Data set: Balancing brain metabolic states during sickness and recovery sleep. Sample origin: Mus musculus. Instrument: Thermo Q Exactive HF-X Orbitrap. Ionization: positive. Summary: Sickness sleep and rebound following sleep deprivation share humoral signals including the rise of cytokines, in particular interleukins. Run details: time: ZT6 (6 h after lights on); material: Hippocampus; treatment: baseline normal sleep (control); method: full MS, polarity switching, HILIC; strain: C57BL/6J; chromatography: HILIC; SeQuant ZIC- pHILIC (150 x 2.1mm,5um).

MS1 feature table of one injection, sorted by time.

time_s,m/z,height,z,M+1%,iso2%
641,127.039,3.5e6,1,5,-
641,242.641,2.2e6,2,22,-
641,207.005,1.7e6,-,-,-
641,243.026,1.2e6,-,-,-
641,298.992,5.5e5,-,-,-
641,364.099,3.6e5,1,40,-
641,402.055,2.8e5,-,-,-
642,278.063,5.7e6,1,5,-
642,521.065,3.4e6,1,12,-
642,122.081,3.0e6,-,-,-
642,339.013,6.2e5,-,-,-
642,543.047,6.1e5,-,-,-
642,205.118,5.8e5,-,-,-
642,109.028,5.2e5,-,-,-
642,418.989,3.5e5,-,-,-
642,503.055,3.4e5,-,-,-
642,478.956,2.9e5,-,-,-
642,581.032,2.7e5,-,-,-
643,194.084,4.3e6,-,-,-
643,458.982,5.4e5,-,-,-
643,205.002,5.2e5,-,-,-
643,234.076,4.4e5,-,-,-
643,375.114,4.1e5,-,-,-
643,108.081,3.1e5,-,-,-
643,360.149,2.9e5,-,-,-
644,437.000,2.8e6,1,8,-
644,408.160,2.7e6,1,18,-
644,263.087,2.2e6,1,10,-
644,343.053,1.8e6,-,-,-
644,565.126,5.5e5,-,-,-
644,88.039,5.3e5,-,-,-
645,102.055,1.9e6,-,-,-
645,552.843,1.6e6,-,-,-
645,241.081,9.1e5,-,-,-
645,158.044,8.6e5,-,-,-
645,394.890,6.0e5,-,-,-
645,306.095,5.8e5,-,-,-
645,212.090,5.7e5,-,-,-
645,612.963,5.1e5,-,-,-
645,254.948,4.8e5,-,-,-
